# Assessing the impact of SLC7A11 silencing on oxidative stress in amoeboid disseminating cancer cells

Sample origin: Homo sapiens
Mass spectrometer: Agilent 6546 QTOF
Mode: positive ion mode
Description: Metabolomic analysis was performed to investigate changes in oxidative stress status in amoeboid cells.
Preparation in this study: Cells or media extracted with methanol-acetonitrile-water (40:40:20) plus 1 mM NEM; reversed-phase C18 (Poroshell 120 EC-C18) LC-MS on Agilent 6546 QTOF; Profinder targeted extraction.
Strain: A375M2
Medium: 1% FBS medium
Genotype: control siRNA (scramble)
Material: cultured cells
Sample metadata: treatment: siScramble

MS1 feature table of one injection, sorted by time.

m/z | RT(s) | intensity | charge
857.065 | 611 | 1.2e4 | 1
779.243 | 611 | 1.2e4 | 1
1071.200 | 611 | 1.2e4 | 2
955.294 | 611 | 1.1e4 | -
780.064 | 611 | 1.1e4 | -
376.892 | 611 | 1.0e4 | -
861.863 | 611 | 1.0e4 | -
859.365 | 611 | 9.8e3 | 2
959.841 | 611 | 9.2e3 | -
781.332 | 611 | 9.0e3 | -
861.764 | 611 | 9.0e3 | -
830.758 | 611 | 9.0e3 | -
1074.202 | 611 | 8.9e3 | -
1071.081 | 611 | 8.8e3 | 1
996.502 | 611 | 8.7e3 | -
1071.211 | 611 | 8.6e3 | 1
1093.451 | 611 | 8.5e3 | -
906.185 | 611 | 8.0e3 | -
714.393 | 611 | 8.0e3 | -
971.960 | 611 | 7.7e3 | 3
996.604 | 611 | 7.6e3 | -
783.421 | 611 | 7.5e3 | -
861.670 | 611 | 7.3e3 | -
712.081 | 611 | 7.2e3 | -
1074.068 | 611 | 7.1e3 | 2
780.154 | 611 | 7.1e3 | -
861.464 | 611 | 6.7e3 | 2
974.619 | 611 | 6.6e3 | -
905.733 | 611 | 6.3e3 | -
821.138 | 611 | 6.3e3 | -
819.543 | 611 | 6.1e3 | -
1023.419 | 611 | 5.9e3 | -
1224.100 | 611 | 5.8e3 | 1
877.456 | 611 | 5.8e3 | -
976.730 | 611 | 5.6e3 | -
1249.794 | 611 | 5.5e3 | -
1076.954 | 611 | 5.4e3 | -
797.693 | 611 | 5.3e3 | -
795.696 | 611 | 5.2e3 | -
830.587 | 612 | 1.6e4 | -
766.774 | 612 | 1.3e4 | -
830.420 | 612 | 1.2e4 | -
766.622 | 612 | 9.8e3 | -
996.401 | 612 | 9.7e3 | -
766.699 | 612 | 9.5e3 | -
1224.240 | 612 | 8.7e3 | -
906.095 | 612 | 8.6e3 | -
906.003 | 612 | 8.0e3 | -
922.003 | 612 | 7.3e3 | -
1107.326 | 612 | 6.6e3 | -
1076.941 | 612 | 6.4e3 | -
906.108 | 612 | 5.8e3 | -
712.147 | 612 | 5.6e3 | -
1249.507 | 612 | 5.5e3 | -
1245.250 | 612 | 5.2e3 | -
264.898 | 612 | 5.1e3 | -
830.505 | 613 | 1.0e4 | -
905.914 | 613 | 9.6e3 | -
830.672 | 613 | 8.1e3 | -
1107.001 | 613 | 7.6e3 | -
830.845 | 613 | 7.2e3 | -
905.821 | 613 | 7.2e3 | -
955.404 | 613 | 6.6e3 | -
1093.566 | 613 | 6.4e3 | -
1245.378 | 613 | 5.7e3 | -
874.764 | 613 | 5.6e3 | -
881.057 | 613 | 5.5e3 | -
1249.657 | 613 | 5.3e3 | -
864.165 | 613 | 5.1e3 | -
318.163 | 614 | 1.6e4 | -
608.382 | 614 | 1.1e4 | -
583.291 | 614 | 9.6e3 | -
922.011 | 614 | 7.3e3 | -
953.080 | 614 | 7.0e3 | -
1106.780 | 614 | 6.5e3 | 3
906.278 | 614 | 6.0e3 | -
870.173 | 614 | 5.8e3 | -
766.784 | 614 | 5.5e3 | -
1245.503 | 614 | 5.3e3 | -
195.112 | 615 | 9.5e3 | -
790.885 | 615 | 6.7e3 | -
869.972 | 615 | 6.6e3 | -
278.905 | 615 | 5.6e3 | -
372.151 | 616 | 1.5e4 | -
264.047 | 616 | 8.5e3 | -
790.976 | 616 | 8.2e3 | -
869.869 | 616 | 7.8e3 | -
210.109 | 616 | 6.8e3 | -
791.156 | 616 | 6.6e3 | -
471.058 | 617 | 1.2e4 | -
113.070 | 617 | 1.1e4 | -
229.154 | 617 | 1.1e4 | -
301.112 | 617 | 1.0e4 | -
127.086 | 617 | 9.6e3 | -
857.672 | 618 | 8.2e3 | -
396.897 | 618 | 6.4e3 | -
840.925 | 618 | 5.8e3 | -
410.817 | 618 | 5.6e3 | -
845.224 | 620 | 8.6e3 | -
1028.880 | 620 | 7.2e3 | -
632.787 | 620 | 6.4e3 | -
1131.765 | 620 | 5.9e3 | -
1131.659 | 620 | 5.9e3 | -
845.366 | 620 | 5.6e3 | -
713.418 | 621 | 1.8e4 | 1
652.408 | 621 | 1.2e4 | -
1028.790 | 621 | 8.8e3 | -
1028.695 | 621 | 8.4e3 | -
943.225 | 621 | 8.1e3 | -
845.296 | 621 | 8.0e3 | -
1131.561 | 621 | 7.6e3 | -
943.065 | 621 | 7.2e3 | 3
1257.293 | 621 | 7.2e3 | -
242.032 | 621 | 7.0e3 | -
282.892 | 621 | 7.0e3 | -
870.749 | 621 | 7.0e3 | -
1257.514 | 621 | 6.8e3 | -
857.458 | 621 | 6.7e3 | -
226.055 | 621 | 6.5e3 | -
627.316 | 621 | 6.1e3 | -
797.348 | 621 | 6.0e3 | -
845.075 | 621 | 5.8e3 | -
1028.603 | 621 | 5.4e3 | -
340.177 | 622 | 1.8e4 | 2
269.112 | 622 | 1.5e4 | -
130.086 | 622 | 1.3e4 | -
158.080 | 622 | 1.2e4 | -
372.870 | 622 | 9.8e3 | -
919.704 | 622 | 9.8e3 | -
943.311 | 622 | 8.8e3 | -
943.144 | 622 | 8.1e3 | -
797.212 | 622 | 7.5e3 | -
943.056 | 622 | 7.4e3 | 3
1029.063 | 622 | 7.0e3 | -
1257.186 | 622 | 6.9e3 | -
176.979 | 622 | 6.8e3 | -
854.300 | 622 | 6.5e3 | -
870.677 | 622 | 6.3e3 | -
414.839 | 622 | 6.0e3 | -
1131.673 | 622 | 6.0e3 | -
870.824 | 622 | 6.0e3 | -
919.635 | 622 | 5.6e3 | -
1257.410 | 622 | 5.3e3 | -
453.341 | 623 | 1.1e4 | -
854.156 | 623 | 1.0e4 | -
998.937 | 623 | 9.5e3 | -
1131.471 | 623 | 9.2e3 | -
854.226 | 623 | 8.6e3 | -
999.253 | 623 | 7.8e3 | -
1141.584 | 623 | 7.0e3 | 3
1154.063 | 623 | 6.6e3 | -
491.297 | 623 | 6.5e3 | -
1077.129 | 623 | 6.1e3 | 3
854.011 | 623 | 5.8e3 | -
808.748 | 623 | 5.6e3 | -
1065.600 | 624 | 1.6e4 | -
1141.569 | 624 | 1.4e4 | -
1141.641 | 624 | 1.3e4 | -
1141.788 | 624 | 1.3e4 | -
1065.466 | 624 | 1.2e4 | 3
1065.540 | 624 | 1.1e4 | -
999.187 | 624 | 1.1e4 | -
999.124 | 624 | 1.1e4 | -
1065.869 | 624 | 9.9e3 | -
1141.497 | 624 | 9.9e3 | -
999.009 | 624 | 9.9e3 | -
998.875 | 624 | 9.7e3 | -
1065.398 | 624 | 8.9e3 | 3
854.082 | 624 | 8.6e3 | -
1077.404 | 624 | 8.6e3 | -
919.780 | 624 | 8.2e3 | -
1085.537 | 624 | 8.1e3 | -
870.668 | 624 | 7.5e3 | -
1075.465 | 624 | 6.3e3 | -
1077.336 | 624 | 6.1e3 | -
1257.394 | 624 | 6.0e3 | -
1010.190 | 624 | 5.7e3 | -
1077.471 | 624 | 5.7e3 | -
1131.871 | 624 | 5.5e3 | -
1150.714 | 625 | 1.7e4 | -
999.065 | 625 | 1.3e4 | -
1150.571 | 625 | 1.1e4 | -
1141.713 | 625 | 1.0e4 | -
1073.735 | 625 | 8.1e3 | 3
797.282 | 625 | 7.4e3 | -
1067.255 | 625 | 7.4e3 | -
999.313 | 625 | 7.3e3 | -
1077.264 | 625 | 7.2e3 | 3
1154.210 | 625 | 7.1e3 | -
1085.934 | 625 | 6.9e3 | 1
854.370 | 625 | 6.7e3 | -
999.203 | 625 | 6.6e3 | -
978.404 | 625 | 6.3e3 | -
1077.325 | 625 | 6.3e3 | -
1150.290 | 625 | 6.2e3 | 2
1141.436 | 625 | 6.0e3 | 3
1229.384 | 625 | 5.8e3 | -
1163.355 | 625 | 5.7e3 | -
1152.213 | 625 | 5.4e3 | -
1173.884 | 625 | 5.4e3 | -
1074.002 | 626 | 1.7e4 | -
1073.932 | 626 | 1.5e4 | -
1150.647 | 626 | 1.4e4 | -
1006.949 | 626 | 1.3e4 | -
1150.431 | 626 | 1.1e4 | 2
1006.687 | 626 | 1.1e4 | -
1065.530 | 626 | 1.0e4 | -
1153.996 | 626 | 8.3e3 | -
1007.130 | 626 | 8.1e3 | -
1238.925 | 626 | 7.9e3 | -
1085.731 | 626 | 7.7e3 | -
919.863 | 626 | 6.8e3 | -
1077.531 | 626 | 6.8e3 | -
1162.997 | 626 | 6.8e3 | -
1154.140 | 626 | 6.6e3 | -
1239.232 | 626 | 6.5e3 | -
1141.423 | 626 | 6.4e3 | 2
1067.062 | 626 | 6.1e3 | -
1006.631 | 626 | 6.1e3 | 2
1065.929 | 626 | 6.1e3 | -
1085.466 | 626 | 5.7e3 | 3
1239.157 | 626 | 5.2e3 | -
1073.868 | 627 | 1.8e4 | -
1150.501 | 627 | 1.3e4 | -
1074.136 | 627 | 1.3e4 | -
1006.876 | 627 | 1.2e4 | -
1006.937 | 627 | 1.1e4 | -
1007.064 | 627 | 9.7e3 | -
1150.855 | 627 | 8.9e3 | -
1150.727 | 627 | 8.7e3 | -
1007.001 | 627 | 8.4e3 | -
295.113 | 627 | 8.4e3 | -
1085.594 | 627 | 8.3e3 | -
1074.198 | 627 | 8.2e3 | -
947.709 | 627 | 7.6e3 | -
998.996 | 627 | 7.2e3 | -
1065.336 | 627 | 7.0e3 | -
1065.781 | 627 | 6.4e3 | -
1141.354 | 627 | 6.3e3 | 2
947.762 | 627 | 6.0e3 | -
1162.927 | 627 | 5.9e3 | -
1229.309 | 627 | 5.6e3 | -
1009.996 | 627 | 5.2e3 | -
1073.801 | 628 | 1.3e4 | -
1163.287 | 628 | 9.2e3 | -
1006.813 | 628 | 9.0e3 | -
1006.748 | 628 | 8.2e3 | -
1163.214 | 628 | 7.9e3 | -
1239.075 | 628 | 6.9e3 | -
1073.604 | 628 | 6.4e3 | 3
1065.409 | 628 | 6.0e3 | -
1017.754 | 628 | 5.8e3 | -
857.470 | 628 | 5.5e3 | -
1006.701 | 629 | 8.5e3 | -
978.561 | 629 | 8.5e3 | -
1074.213 | 629 | 8.0e3 | -
1150.865 | 629 | 7.9e3 | -
1239.000 | 629 | 7.9e3 | -
1239.316 | 629 | 6.5e3 | -
1067.604 | 629 | 6.1e3 | -
1017.804 | 629 | 5.6e3 | -
1017.997 | 629 | 5.3e3 | -
1017.942 | 629 | 5.3e3 | -
1151.072 | 629 | 5.2e3 | -
296.159 | 630 | 9.9e3 | -
978.476 | 630 | 7.4e3 | -
1238.851 | 630 | 6.9e3 | -
1073.662 | 630 | 6.2e3 | -
846.694 | 630 | 6.1e3 | -
904.826 | 630 | 5.9e3 | -
904.661 | 630 | 5.4e3 | -
1074.406 | 630 | 5.4e3 | 1
835.147 | 631 | 8.1e3 | -
834.839 | 631 | 6.7e3 | -
834.996 | 631 | 6.5e3 | -
980.306 | 631 | 6.4e3 | -
1074.085 | 631 | 6.3e3 | -
775.568 | 631 | 6.3e3 | -
1007.256 | 631 | 5.9e3 | -
904.739 | 631 | 5.5e3 | -
1006.617 | 631 | 5.5e3 | 2
775.352 | 632 | 9.0e3 | -
904.494 | 632 | 7.6e3 | -
986.716 | 632 | 7.5e3 | -
775.497 | 632 | 7.3e3 | -
775.426 | 632 | 6.8e3 | -
1007.011 | 632 | 6.4e3 | -
834.762 | 632 | 5.6e3 | -
904.574 | 633 | 6.4e3 | -
834.914 | 633 | 6.4e3 | -
396.884 | 633 | 6.2e3 | -
195.112 | 634 | 8.3e3 | -
745.415 | 635 | 2.1e4 | 1
835.070 | 635 | 7.2e3 | -
103.955 | 635 | 5.2e3 | -
214.926 | 636 | 1.6e4 | -
414.839 | 636 | 6.1e3 | -
655.235 | 636 | 5.6e3 | -
1065.663 | 636 | 5.4e3 | -
1073.674 | 637 | 7.3e3 | -
1073.801 | 637 | 6.1e3 | -
116.088 | 638 | 5.3e3 | -
269.111 | 639 | 7.9e3 | -
626.769 | 640 | 6.9e3 | -
406.216 | 641 | 1.7e4 | 2
789.441 | 641 | 9.2e3 | -
258.881 | 641 | 8.4e3 | -
440.859 | 641 | 6.2e3 | -
196.916 | 642 | 1.2e4 | -
822.424 | 642 | 6.7e3 | -
873.514 | 642 | 5.7e3 | -
873.643 | 643 | 7.6e3 | -
873.833 | 643 | 7.3e3 | -
295.114 | 643 | 6.5e3 | -
873.581 | 643 | 6.3e3 | -
931.888 | 643 | 6.2e3 | -
822.435 | 643 | 5.8e3 | -
822.245 | 643 | 5.2e3 | -
822.368 | 644 | 6.8e3 | -
896.853 | 644 | 6.5e3 | -
776.796 | 644 | 5.7e3 | -
931.875 | 644 | 5.6e3 | -
815.416 | 644 | 5.5e3 | -
822.311 | 644 | 5.5e3 | -
1120.940 | 644 | 5.3e3 | -
291.093 | 645 | 1.7e4 | -
873.760 | 645 | 7.6e3 | -
113.070 | 645 | 7.5e3 | -
873.701 | 645 | 7.0e3 | -
374.914 | 645 | 6.6e3 | -
822.484 | 645 | 5.9e3 | -
158.026 | 645 | 5.9e3 | -
355.062 | 646 | 2.6e4 | -
230.047 | 646 | 2.2e4 | -
251.101 | 646 | 1.5e4 | -
301.112 | 646 | 1.1e4 | -
127.086 | 646 | 9.7e3 | -
613.293 | 646 | 9.5e3 | -
471.058 | 646 | 8.8e3 | -
334.114 | 646 | 8.0e3 | -
416.084 | 646 | 7.4e3 | -
586.029 | 646 | 6.9e3 | -
776.681 | 646 | 6.4e3 | -
873.770 | 646 | 5.7e3 | -
833.466 | 646 | 5.6e3 | -
897.156 | 646 | 5.4e3 | -
776.851 | 647 | 5.7e3 | -
931.748 | 647 | 5.2e3 | -
382.103 | 648 | 1.2e4 | -
265.103 | 648 | 8.9e3 | -
586.031 | 648 | 7.1e3 | -
824.713 | 650 | 5.2e3 | -
260.184 | 651 | 1.3e4 | -
395.105 | 651 | 1.3e4 | -
921.772 | 653 | 1.1e4 | -
860.323 | 654 | 1.1e4 | -
315.093 | 654 | 1.0e4 | -
992.676 | 654 | 9.1e3 | -
1075.233 | 654 | 8.2e3 | -
860.387 | 654 | 7.3e3 | -
921.698 | 655 | 1.1e4 | -
992.753 | 655 | 9.5e3 | -
992.444 | 655 | 9.4e3 | -
1075.062 | 655 | 8.2e3 | -
860.454 | 655 | 7.4e3 | -
919.957 | 656 | 1.2e4 | -
1022.459 | 656 | 1.1e4 | -
920.070 | 656 | 1.0e4 | -
920.017 | 656 | 9.5e3 | -
1075.311 | 656 | 9.4e3 | -
921.553 | 656 | 9.0e3 | 2
992.520 | 656 | 8.6e3 | -
1023.717 | 656 | 7.3e3 | -
1075.140 | 656 | 6.5e3 | -
1024.549 | 656 | 6.5e3 | -
1008.120 | 656 | 6.4e3 | -
968.374 | 657 | 1.6e4 | -
301.112 | 657 | 1.4e4 | -
209.091 | 657 | 1.4e4 | -
920.056 | 657 | 1.4e4 | -
1022.116 | 657 | 1.3e4 | -
968.633 | 657 | 1.3e4 | 1
1082.297 | 657 | 1.2e4 | -
101.070 | 657 | 1.2e4 | -
1082.414 | 657 | 9.6e3 | -
1021.952 | 657 | 9.4e3 | 3
1082.065 | 657 | 9.3e3 | -
968.736 | 657 | 9.0e3 | 1
919.903 | 657 | 8.9e3 | -
919.922 | 657 | 8.1e3 | 3
923.351 | 657 | 7.9e3 | -
992.366 | 657 | 7.7e3 | -
1008.223 | 657 | 7.6e3 | -
877.485 | 657 | 7.5e3 | -
948.791 | 657 | 7.2e3 | -
1084.273 | 657 | 7.0e3 | -
921.501 | 657 | 6.4e3 | 3
1022.170 | 658 | 1.6e4 | -
920.104 | 658 | 1.4e4 | 1
920.209 | 658 | 1.3e4 | -
